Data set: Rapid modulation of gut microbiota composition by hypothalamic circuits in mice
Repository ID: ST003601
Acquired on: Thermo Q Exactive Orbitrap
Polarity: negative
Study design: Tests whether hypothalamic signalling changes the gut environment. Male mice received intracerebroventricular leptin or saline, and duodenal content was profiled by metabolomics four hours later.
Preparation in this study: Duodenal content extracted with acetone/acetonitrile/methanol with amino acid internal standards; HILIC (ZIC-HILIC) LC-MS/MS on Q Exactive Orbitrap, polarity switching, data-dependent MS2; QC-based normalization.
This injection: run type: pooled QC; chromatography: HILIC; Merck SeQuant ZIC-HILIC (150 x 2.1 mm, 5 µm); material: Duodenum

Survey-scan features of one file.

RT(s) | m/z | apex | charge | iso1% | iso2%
1761 | 282.9406 | 2.7e4 | - | - | -
1761 | 204.9324 | 2.5e4 | - | - | -
1761 | 339.9270 | 2.1e4 | - | - | -
1764 | 375.2753 | 3.4e4 | - | - | -
1768 | 222.8302 | 3.1e4 | - | - | -
1771 | 128.8793 | 8.9e4 | - | - | -
1771 | 150.0319 | 2.6e4 | - | - | -
1771 | 122.0371 | 2.4e4 | - | - | -
1771 | 62.0014 | 2.3e4 | - | - | -
1771 | 155.8752 | 2.1e4 | - | - | -
1777 | 91.0101 | 1.3e5 | - | - | -
1777 | 63.9925 | 1.1e5 | - | - | -
1777 | 222.8962 | 3.9e4 | - | - | -
1777 | 183.0092 | 2.9e4 | - | - | -
1777 | 268.0047 | 2.2e4 | - | - | -
1780 | 101.9819 | 3.7e4 | - | - | -
1780 | 254.0149 | 3.4e4 | - | - | -
1780 | 356.9412 | 2.0e4 | - | - | -
1784 | 146.9734 | 6.6e4 | - | - | -
1784 | 137.0003 | 4.0e4 | - | - | -
1784 | 147.9714 | 3.2e4 | - | - | -
1784 | 91.0217 | 3.1e4 | - | - | -
1784 | 211.0363 | 2.5e4 | - | - | -
1784 | 188.0106 | 2.5e4 | - | - | -
1787 | 229.0129 | 4.8e4 | - | - | -
1787 | 191.0203 | 3.0e4 | - | - | -
1787 | 132.0314 | 2.8e4 | - | - | -
1787 | 69.9991 | 2.0e4 | - | - | -
1790 | 112.9827 | 7.2e4 | - | - | -
1793 | 90.9817 | 1.8e5 | - | - | -
1793 | 68.9936 | 5.1e4 | - | - | -
1793 | 184.9852 | 2.9e4 | - | - | -
1793 | 188.8891 | 2.5e4 | - | - | -
1796 | 299.9187 | 3.7e4 | - | - | -
1796 | 295.8199 | 2.8e4 | - | - | -
1796 | 158.0833 | 2.6e4 | - | - | -
1796 | 146.9477 | 2.0e4 | - | - | -
1800 | 91.0277 | 1.8e5 | - | - | -
1800 | 173.0829 | 3.8e4 | - | - | -
1800 | 177.9139 | 3.2e4 | - | - | -
1800 | 181.9481 | 2.2e4 | - | - | -
1803 | 113.0191 | 1.8e4 | - | - | -
1806 | 183.0052 | 1.4e5 | - | - | -
1806 | 138.0320 | 8.2e4 | - | - | -
1806 | 155.0474 | 4.7e4 | - | - | -
1806 | 136.8958 | 2.9e4 | - | - | -
1806 | 173.0099 | 2.8e4 | - | - | -
1806 | 253.8344 | 2.6e4 | - | - | -
1806 | 210.8432 | 2.5e4 | - | - | -
1806 | 208.9740 | 2.4e4 | - | - | -
1806 | 171.9482 | 2.3e4 | - | - | -
1806 | 276.9705 | 2.2e4 | - | - | -
1806 | 132.0216 | 2.1e4 | - | - | -
1809 | 83.0255 | 4.3e5 | - | - | -
1809 | 146.9608 | 5.3e4 | - | - | -
1809 | 147.0059 | 3.6e4 | - | - | -
1809 | 249.8162 | 2.8e4 | - | - | -
1809 | 183.0121 | 2.5e4 | - | - | -
1809 | 320.8422 | 2.4e4 | - | - | -
1809 | 195.0520 | 2.2e4 | - | - | -
1809 | 62.0013 | 1.8e4 | - | - | -
1813 | 193.0365 | 2.9e4 | - | - | -
1816 | 66.0097 | 3.9e5 | - | - | -
1816 | 146.9738 | 5.1e4 | - | - | -
1816 | 263.9550 | 3.0e4 | - | - | -
1816 | 180.9245 | 2.3e4 | - | - | -
1816 | 63.0082 | 1.3e4 | - | - | -
1819 | 182.9822 | 4.3e5 | - | - | -
1819 | 182.9772 | 1.3e5 | - | - | -
1822 | 194.0829 | 3.1e4 | - | - | -
1826 | 83.0255 | 4.3e5 | 1 | 6 | -
1826 | 91.0277 | 1.4e5 | - | - | -
1826 | 150.0019 | 4.2e4 | - | - | -
1826 | 222.8300 | 3.1e4 | - | - | -
1826 | 127.8714 | 2.4e4 | - | - | -
1826 | 145.8632 | 2.3e4 | - | - | -
1829 | 66.0097 | 4.1e5 | - | - | -
1829 | 82.9723 | 4.1e5 | - | - | -
1829 | 70.9461 | 1.3e5 | - | - | -
1829 | 183.0005 | 1.2e5 | - | - | -
1829 | 112.9826 | 7.3e4 | - | - | -
1829 | 137.0004 | 6.2e4 | - | - | -
1829 | 222.8961 | 3.3e4 | - | - | -
1829 | 171.8327 | 3.3e4 | - | - | -
1832 | 140.0113 | 6.0e4 | - | - | -
1832 | 182.9738 | 5.1e4 | - | - | -
1832 | 254.0149 | 3.3e4 | - | - | -
1832 | 99.9268 | 2.9e4 | - | - | -
1832 | 112.0054 | 2.5e4 | - | - | -
1832 | 220.9270 | 2.4e4 | - | - | -
1832 | 194.9065 | 2.1e4 | - | - | -
1832 | 61.9755 | 1.9e4 | - | - | -
1835 | 154.8818 | 5.2e4 | - | - | -
1835 | 116.0366 | 3.8e4 | - | - | -
1835 | 168.8588 | 3.8e4 | - | - | -
1835 | 332.9160 | 3.7e4 | - | - | -
1835 | 181.9005 | 3.3e4 | - | - | -
1835 | 130.9936 | 2.2e4 | - | - | -
1838 | 138.0320 | 1.0e5 | - | - | -
1838 | 166.8617 | 3.9e4 | - | - | -
1838 | 212.9798 | 3.7e4 | - | - | -
1838 | 183.0193 | 2.7e4 | - | - | -
1838 | 353.2005 | 2.6e4 | - | - | -
1838 | 167.0111 | 1.9e4 | - | - | -
1838 | 144.9786 | 1.8e4 | - | - | -
1842 | 182.9827 | 4.4e5 | - | - | -
1842 | 329.1526 | 3.8e4 | - | - | -
1842 | 81.9786 | 1.7e4 | - | - | -
1845 | 134.8959 | 9.5e4 | - | - | -
1845 | 228.8999 | 3.6e4 | - | - | -
1845 | 117.0570 | 2.4e4 | - | - | -
1845 | 295.2277 | 2.4e4 | - | - | -
1845 | 128.9955 | 2.1e4 | - | - | -
1845 | 144.9041 | 1.7e4 | - | - | -
1848 | 182.9227 | 7.1e4 | - | - | -
1848 | 122.9770 | 3.0e4 | - | - | -
1848 | 208.8455 | 2.5e4 | - | - | -
1848 | 191.1082 | 2.5e4 | - | - | -
1848 | 74.9403 | 2.2e4 | - | - | -
1851 | 90.9807 | 1.5e5 | - | - | -
1851 | 102.0206 | 2.9e4 | - | - | -
1851 | 136.8957 | 2.8e4 | - | - | -
1855 | 150.0319 | 3.0e4 | - | - | -
1855 | 129.9374 | 2.9e4 | - | - | -
1855 | 142.9250 | 2.9e4 | - | - | -
1855 | 187.0622 | 2.6e4 | - | - | -
1855 | 148.0528 | 2.5e4 | - | - | -
1855 | 146.9476 | 2.1e4 | - | - | -
1858 | 61.9862 | 6.0e4 | - | - | -
1858 | 181.0376 | 3.2e4 | - | - | -
1858 | 160.8363 | 2.8e4 | - | - | -
1858 | 120.9292 | 2.8e4 | - | - | -
1858 | 138.9080 | 1.8e4 | - | - | -
1861 | 137.0003 | 7.2e4 | - | - | -
1861 | 182.9695 | 3.0e4 | - | - | -
1861 | 167.0473 | 2.9e4 | - | - | -
1861 | 229.0892 | 2.9e4 | - | - | -
1861 | 152.9970 | 2.9e4 | - | - | -
1861 | 183.0099 | 2.4e4 | - | - | -
1864 | 90.9811 | 1.5e5 | - | - | -
1864 | 191.8594 | 6.2e4 | - | - | -
1864 | 453.2855 | 3.1e4 | - | - | -
1864 | 192.9295 | 2.8e4 | - | - | -
1864 | 175.0618 | 2.7e4 | - | - | -
1864 | 203.0360 | 2.6e4 | - | - | -
1864 | 127.8713 | 1.7e4 | - | - | -
1868 | 215.8772 | 3.2e4 | - | - | -
1868 | 173.0829 | 2.9e4 | - | - | -
1868 | 188.9336 | 2.1e4 | - | - | -
1868 | 158.0832 | 2.0e4 | - | - | -
1868 | 298.1563 | 1.8e4 | - | - | -
1871 | 154.9327 | 3.3e4 | - | - | -
1871 | 137.0116 | 2.4e4 | - | - | -
1871 | 133.9929 | 2.0e4 | - | - | -
1874 | 159.9730 | 2.9e4 | - | - | -
1877 | 174.0419 | 3.2e4 | - | - | -
1877 | 229.9375 | 2.7e4 | - | - | -
1877 | 166.0552 | 2.7e4 | - | - | -
1877 | 109.0168 | 2.6e4 | - | - | -
1877 | 262.9371 | 2.3e4 | - | - | -
1877 | 350.1254 | 2.2e4 | - | - | -
1877 | 307.8728 | 2.1e4 | - | - | -
1877 | 107.0374 | 2.0e4 | - | - | -
1880 | 138.0320 | 9.4e4 | - | - | -
1880 | 280.8542 | 3.4e4 | - | - | -
1880 | 120.0215 | 2.9e4 | - | - | -
1880 | 146.0218 | 1.6e4 | - | - | -
1884 | 137.0003 | 6.5e4 | - | - | -
1884 | 122.0371 | 2.7e4 | - | - | -
1884 | 174.9649 | 2.0e4 | - | - | -
1887 | 229.0164 | 4.0e4 | - | - | -
1887 | 186.0426 | 3.0e4 | - | - | -
1887 | 282.9405 | 2.5e4 | - | - | -
1887 | 150.0319 | 2.3e4 | - | - | -
1887 | 113.0192 | 2.2e4 | - | - | -
1887 | 204.9737 | 1.9e4 | - | - | -
1890 | 263.8910 | 3.1e4 | - | - | -
1890 | 273.0756 | 2.8e4 | - | - | -
1890 | 356.9415 | 2.3e4 | - | - | -
1890 | 155.8752 | 2.0e4 | - | - | -
1893 | 228.9741 | 3.9e4 | - | - | -
1893 | 168.0313 | 2.7e4 | - | - | -
1893 | 263.9546 | 2.5e4 | - | - | -
1893 | 155.9951 | 1.9e4 | - | - | -
1897 | 91.0274 | 1.4e5 | - | - | -
1897 | 229.0130 | 6.3e4 | - | - | -
1897 | 245.8191 | 2.9e4 | - | - | -
1900 | 112.9828 | 7.0e4 | - | - | -
1900 | 184.9852 | 2.5e4 | - | - | -
1903 | 182.9827 | 3.9e5 | - | - | -
1903 | 195.0519 | 2.2e4 | - | - | -
1906 | 66.0097 | 3.9e5 | - | - | -
1906 | 90.9815 | 1.5e5 | - | - | -
1906 | 112.9911 | 8.2e4 | - | - | -
1906 | 353.2006 | 2.4e4 | - | - | -
1906 | 164.0728 | 2.3e4 | - | - | -
1906 | 137.0116 | 2.0e4 | - | - | -
1910 | 89.0250 | 5.4e5 | 1 | 4 | -
1910 | 148.0528 | 3.0e4 | - | - | -
1910 | 211.0364 | 2.7e4 | - | - | -
